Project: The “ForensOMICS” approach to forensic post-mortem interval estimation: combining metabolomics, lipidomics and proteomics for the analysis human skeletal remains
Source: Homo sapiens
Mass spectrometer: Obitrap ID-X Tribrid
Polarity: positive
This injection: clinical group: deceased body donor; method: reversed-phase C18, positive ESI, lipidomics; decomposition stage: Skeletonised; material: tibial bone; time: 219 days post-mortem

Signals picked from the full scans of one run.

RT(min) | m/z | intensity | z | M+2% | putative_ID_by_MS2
10.15 | 662.6465 | 1.6e6 | 1 | 14 |
10.16 | 668.6571 | 9.8e6 | 1 | 11 |
10.20 | 666.6415 | 2.5e6 | 1 | - | C42H84NO4+
10.21 | 648.6307 | 1.2e6 | 1 | - |
10.21 | 636.6306 | 4.8e6 | 1 | 12 | Cer 41:1;O2, C41H81NO3 [M+H]+
10.21 | 698.6675 | 2.5e6 | 1 | 13 |
10.22 | 618.6201 | 1.5e6 | 1 | 15 | C41H80NO2+
10.23 | 980.2803 | 2.3e6 | 1 | 93 |
10.23 | 650.6461 | 1.7e6 | 1 | 11 | C42H84NO3+
10.28 | 624.6308 | 2.4e6 | 1 | 11 | Cer 40:0;O2, C40H81NO3 [M+H]+
10.34 | 562.5361 | 1.1e7 | 1 | 9 |
10.41 | 936.8031 | 1.1e6 | 1 | 23 |
10.42 | 676.6616 | 1.6e6 | 1 | 15 |
10.47 | 650.6464 | 1.5e7 | 1 | 10 | Cer 42:1;O2, C42H83NO3 [M+H]+
10.47 | 699.5974 | 9.2e6 | 1 | 13 |
10.47 | 744.6554 | 6.5e6 | 1 | 14 |
10.47 | 632.6359 | 4.1e6 | 1 | - | C42H83NO3 [M+H-H2O]+
10.47 | 712.6833 | 3.2e6 | 1 | 12 |
10.47 | 808.7406 | 1.3e6 | 1 | 19 |
10.47 | 771.5973 | 1.1e6 | 1 | - |
10.47 | 721.5795 | 1.1e6 | 1 | 17 |
10.48 | 672.6286 | 1.8e6 | 1 | 15 | C42H83NNaO3+
10.52 | 711.6500 | 4.0e6 | - | - |
10.53 | 369.3535 | 1.6e6 | 1 | - |
10.55 | 710.6466 | 7.6e6 | - | - |
10.55 | 367.3378 | 1.8e6 | 1 | - |
10.55 | 687.5707 | 1.4e6 | - | - |
10.56 | 1054.2990 | 2.0e6 | 1 | 96 |
10.56 | 812.6570 | 1.8e6 | 1 | - |
10.56 | 638.6465 | 1.1e6 | 1 | 10 | C41H83NO3 [M+H]+
10.65 | 708.6311 | 2.7e6 | 1 | - |
10.65 | 663.5732 | 1.3e6 | 1 | 13 | C45H75O3+
10.66 | 652.6622 | 2.3e6 | 1 | - | Cer 42:0;O2, C42H85NO3 [M+H]+
10.70 | 812.6572 | 6.9e6 | 1 | 17 |
10.70 | 840.6878 | 5.5e6 | 1 | 20 |
10.70 | 696.6884 | 1.2e6 | 1 | - | C44H89NO4 [M+H]+
10.73 | 664.6622 | 1.4e6 | 1 | - | Cer 43:1;O2, C43H85NO3 [M+H]+
10.76 | 890.7628 | 1.4e6 | - | - |
10.82 | 652.6622 | 2.0e6 | 1 | 11 | Cer 42:0;O2, C42H85NO3 [M+H]+
10.83 | 874.7664 | 3.3e6 | 1 | 23 |
10.87 | 1128.3180 | 1.9e6 | 1 | - |
10.93 | 918.8135 | 1.2e6 | 1 | - |
11.05 | 778.6732 | 1.1e6 | 1 | 17 |
11.20 | 839.7042 | 1.7e6 | 1 | 20 |
11.23 | 784.7350 | 3.3e6 | 1 | 17 |
11.25 | 920.8099 | 1.4e6 | 1 | 18 |
11.40 | 827.7042 | 2.2e6 | 1 | - |
11.41 | 829.7090 | 5.4e6 | 1 | 19 |
11.42 | 892.7777 | 2.4e6 | 1 | 19 |
11.43 | 880.7195 | 4.2e6 | 1 | 23 |
11.43 | 908.7506 | 2.5e6 | 1 | 24 |
11.48 | 766.6938 | 1.1e6 | 1 | - | TG 44:1, C47H88O6 [M+NH4]+
11.48 | 792.7098 | 1.1e6 | 1 | - | C49H94NO6+
11.49 | 760.6833 | 1.3e6 | 1 | 16 |
11.60 | 843.7242 | 1.1e6 | - | - |
11.60 | 844.7364 | 1.1e6 | 1 | - | TG 50:4, C53H94O6 [M+NH4]+
11.65 | 896.7723 | 3.3e6 | 1 | - | TG 54:6, C57H98O6 [M+NH4]+
11.65 | 924.8030 | 1.9e6 | 1 | 25 |
11.84 | 618.5989 | 1.8e6 | 1 | - |
11.87 | 513.3886 | 1.3e6 | - | - |
11.89 | 855.7350 | 1.5e6 | 1 | 23 |
11.89 | 782.7248 | 1.1e6 | 1 | 20 | TG 45:0, C48H92O6 [M+NH4]+
11.90 | 785.6250 | 1.2e6 | 1 | 17 |
11.94 | 852.7969 | 1.2e6 | 1 | 25 |
11.95 | 820.7409 | 5.7e6 | 1 | - | TG 48:2, C51H94O6 [M+NH4]+
11.95 | 794.7252 | 3.6e6 | 1 | 28 |
11.95 | 848.7696 | 3.4e6 | 1 | - |
11.95 | 822.7537 | 2.5e6 | 1 | - |
11.95 | 571.4623 | 1.7e6 | - | - |
11.95 | 659.5155 | 1.6e6 | - | - |
11.95 | 584.4750 | 1.3e6 | 1 | - |
11.95 | 1036.7741 | 1.3e6 | 1 | 20 |
11.95 | 1168.8532 | 1.2e6 | - | - |
11.95 | 703.5421 | 1.2e6 | - | - |
11.95 | 992.7477 | 1.2e6 | 1 | 13 |
11.95 | 1080.8005 | 1.2e6 | 1 | 20 |
11.95 | 628.5012 | 1.1e6 | - | - |
11.95 | 896.7717 | 1.1e6 | 1 | - |
11.95 | 814.5785 | 1.1e6 | - | - |
11.95 | 768.7096 | 1.1e6 | 1 | - |
11.95 | 948.7213 | 1.1e6 | 1 | - |
11.95 | 1124.8263 | 1.1e6 | 1 | 24 |
11.95 | 860.6686 | 1.1e6 | 1 | - |
12.00 | 846.7562 | 5.7e6 | 1 | - | TG 50:3, C53H96O6 [M+NH4]+
12.00 | 874.7844 | 3.5e6 | 1 | 21 |
12.01 | 527.4366 | 2.0e6 | 1 | - |
12.01 | 615.4888 | 1.9e6 | - | - |
12.01 | 557.4468 | 1.2e6 | - | - |
12.01 | 601.4731 | 1.1e6 | - | - |
12.04 | 872.7719 | 8.5e6 | 1 | - |
12.05 | 900.8006 | 5.6e6 | 1 | 17 |
12.05 | 926.8186 | 4.4e6 | 1 | 25 |
12.07 | 898.7876 | 9.4e6 | 1 | - | TG 54:5, C57H100O6 [M+NH4]+
12.11 | 808.7409 | 1.6e6 | 1 | - |
12.11 | 836.7697 | 1.2e6 | 1 | 22 |
12.23 | 834.7565 | 1.7e6 | - | - | TG 49:2, C52H96O6 [M+NH4]+
12.23 | 860.7718 | 1.3e6 | 1 | - | TG 51:3, C54H98O6 [M+NH4]+
12.27 | 804.6673 | 1.8e6 | 1 | 21 |
12.36 | 875.7502 | 1.4e7 | 1 | 22 |
12.36 | 429.3746 | 1.3e6 | 1 | - |
12.42 | 848.7721 | 1.6e7 | 1 | - | TG 50:2, C53H98O6 [M+NH4]+
12.42 | 822.7568 | 9.2e6 | 1 | 25 | TG 48:1, C51H96O6 [M+NH4]+
12.42 | 877.8050 | 4.6e6 | 1 | 7 |
12.42 | 796.7411 | 2.6e6 | 1 | 17 | TG 46:0, C49H94O6 [M+NH4]+
12.42 | 853.7271 | 1.4e6 | - | - | C53H98O6 [M+Na]+
12.45 | 876.7996 | 1.0e7 | - | - |
12.47 | 874.7877 | 2.5e7 | 1 | - |
12.47 | 900.8033 | 1.7e7 | 1 | - |
12.47 | 902.8165 | 1.2e7 | 1 | 18 |
12.47 | 928.8344 | 6.3e6 | 1 | - |
12.47 | 879.7429 | 2.3e6 | 1 | - |
12.47 | 905.7585 | 1.4e6 | 1 | 23 |
12.50 | 930.8420 | 1.5e6 | 1 | - |
12.53 | 1055.9029 | 2.4e6 | 1 | 27 |
12.58 | 836.7720 | 2.9e6 | 1 | - | TG 49:1, C52H98O6 [M+NH4]+
12.58 | 810.7567 | 1.3e6 | - | - |
12.60 | 604.5835 | 4.0e6 | 1 | 12 |
12.67 | 862.7875 | 4.1e6 | 1 | - | TG 51:2, C54H100O6 [M+NH4]+
12.67 | 888.8030 | 2.0e6 | - | - | TG 53:3, C56H102O6 [M+NH4]+
12.67 | 890.8172 | 1.9e6 | 1 | - |
12.70 | 889.8060 | 1.4e6 | - | - |
12.77 | 875.7505 | 2.5e7 | 1 | 20 |
12.77 | 920.8073 | 2.1e6 | 1 | 23 |
12.77 | 897.7325 | 1.7e6 | 1 | 22 |
12.77 | 429.3745 | 1.6e6 | 1 | - | C29H49O2+
12.90 | 907.7740 | 2.1e6 | 1 | - | C57H104O6 [M+Na]+
12.90 | 876.8034 | 6.5e7 | 1 | 30 | TG 52:2, C55H102O6 [M+NH4]+
12.90 | 902.8191 | 3.5e7 | 1 | - | TG 54:3, C57H104O6 [M+NH4]+
12.90 | 850.7876 | 2.8e7 | 1 | 23 |
12.90 | 904.8320 | 2.5e7 | 1 | 17 |
12.90 | 930.8500 | 9.8e6 | 1 | 25 |
12.90 | 824.7722 | 6.1e6 | 1 | 15 |
12.90 | 881.7587 | 3.8e6 | 1 | 21 | C55H102O6 [M+Na]+
12.90 | 855.7429 | 1.5e6 | 1 | 23 |
13.04 | 864.8033 | 3.3e6 | 1 | - | TG 51:1, C54H102O6 [M+NH4]+
13.04 | 918.8496 | 1.6e6 | 1 | 23 |
13.05 | 890.8189 | 3.2e6 | 1 | - | TG 53:2, C56H104O6 [M+NH4]+
13.05 | 892.8318 | 2.0e6 | 1 | 17 |
13.05 | 838.7873 | 1.5e6 | 1 | 17 |
13.32 | 930.8503 | 1.5e6 | - | - |
13.37 | 878.8188 | 2.2e7 | 1 | 24 | TG 52:1, C55H104O6 [M+NH4]+
13.37 | 904.8347 | 1.9e7 | 1 | - | TG 54:2, C57H106O6 [M+NH4]+
13.37 | 932.8653 | 6.9e6 | 1 | 23 | TG 56:2, C59H110O6 [M+NH4]+
13.37 | 909.7900 | 1.4e6 | 1 | 14 | C57H106O6 [M+Na]+
13.37 | 1018.8819 | 1.4e6 | 1 | 28 |
13.37 | 883.7741 | 1.4e6 | 1 | 23 | C55H104O6 [M+Na]+
13.37 | 931.8522 | 1.2e6 | - | - |
13.38 | 852.8031 | 5.3e6 | 1 | 18 |
13.49 | 892.8343 | 1.8e6 | 1 | - | TG 53:1, C56H106O6 [M+NH4]+
13.66 | 876.8025 | 1.1e6 | 1 | - |
13.67 | 876.7537 | 2.8e6 | 1 | - |
13.69 | 429.3743 | 4.0e6 | 1 | 6 | C29H49O2+
13.69 | 857.7400 | 1.5e6 | 1 | 24 | C58H97O4+
13.72 | 875.7502 | 4.4e6 | - | - |
13.83 | 828.7250 | 1.7e6 | 1 | 20 |
13.83 | 934.8804 | 1.4e6 | - | - |
13.83 | 932.8662 | 1.1e6 | 1 | - | TG 56:2, C59H110O6 [M+NH4]+
13.84 | 906.8504 | 4.2e6 | 1 | - | TG 54:1, C57H108O6 [M+NH4]+
13.86 | 880.8344 | 3.7e6 | 1 | 19 | TG 52:0, C55H106O6 [M+NH4]+
13.86 | 429.3745 | 2.6e6 | 1 | - | C29H49O2+
13.86 | 857.7401 | 1.2e6 | 1 | 23 | C58H97O4+
13.87 | 570.4592 | 1.1e7 | 1 | - |
13.87 | 526.4331 | 1.1e7 | - | - |
13.87 | 614.4857 | 1.0e7 | 1 | - |
13.87 | 658.5123 | 9.0e6 | 1 | - |
13.87 | 876.8033 | 8.7e6 | - | - | TG 52:2, C55H102O6 [M+NH4]+
13.87 | 875.7503 | 6.8e6 | 1 | 19 |
13.87 | 702.5385 | 6.7e6 | 1 | - |
13.87 | 600.4700 | 6.1e6 | - | - |
13.87 | 874.7881 | 6.1e6 | - | - |
13.87 | 902.8190 | 5.6e6 | 1 | - | TG 54:3, C57H104O6 [M+NH4]+
13.87 | 644.4964 | 5.2e6 | 1 | 7 |
13.87 | 746.5649 | 4.5e6 | 1 | 8 |
13.87 | 900.8037 | 4.0e6 | - | - |
13.87 | 848.7722 | 4.0e6 | - | - |
13.87 | 790.5911 | 3.9e6 | - | - |
13.87 | 688.5226 | 3.8e6 | 1 | 8 |
13.87 | 904.8328 | 3.1e6 | - | - |
13.87 | 992.7483 | 2.8e6 | 1 | 20 |
13.87 | 584.4751 | 2.7e6 | 1 | - |
13.87 | 628.5014 | 2.7e6 | - | - |
13.87 | 1036.7749 | 2.7e6 | 1 | 24 |
13.87 | 732.5492 | 2.7e6 | 1 | - |
13.87 | 904.6956 | 2.6e6 | - | - |
13.87 | 948.7220 | 2.5e6 | 1 | 11 |
13.87 | 1080.8010 | 2.4e6 | 1 | 21 |
13.87 | 557.4468 | 2.3e6 | - | - |
13.87 | 834.6174 | 2.3e6 | - | - |
13.87 | 792.5657 | 2.3e6 | - | - |
13.87 | 776.5752 | 2.2e6 | - | - |
13.87 | 1168.8539 | 2.1e6 | 1 | - |
13.87 | 860.6688 | 2.1e6 | 1 | 18 |
13.87 | 816.6425 | 2.1e6 | - | - |
13.87 | 1124.8273 | 2.0e6 | 1 | 37 |
13.87 | 672.5277 | 2.0e6 | 1 | - |
13.87 | 1008.7436 | 1.7e6 | 1 | - |
13.87 | 1052.7698 | 1.6e6 | 1 | - |
13.87 | 824.7707 | 1.5e6 | 1 | - |
13.87 | 672.4916 | 1.5e6 | - | - |
13.87 | 964.7167 | 1.5e6 | 1 | - |
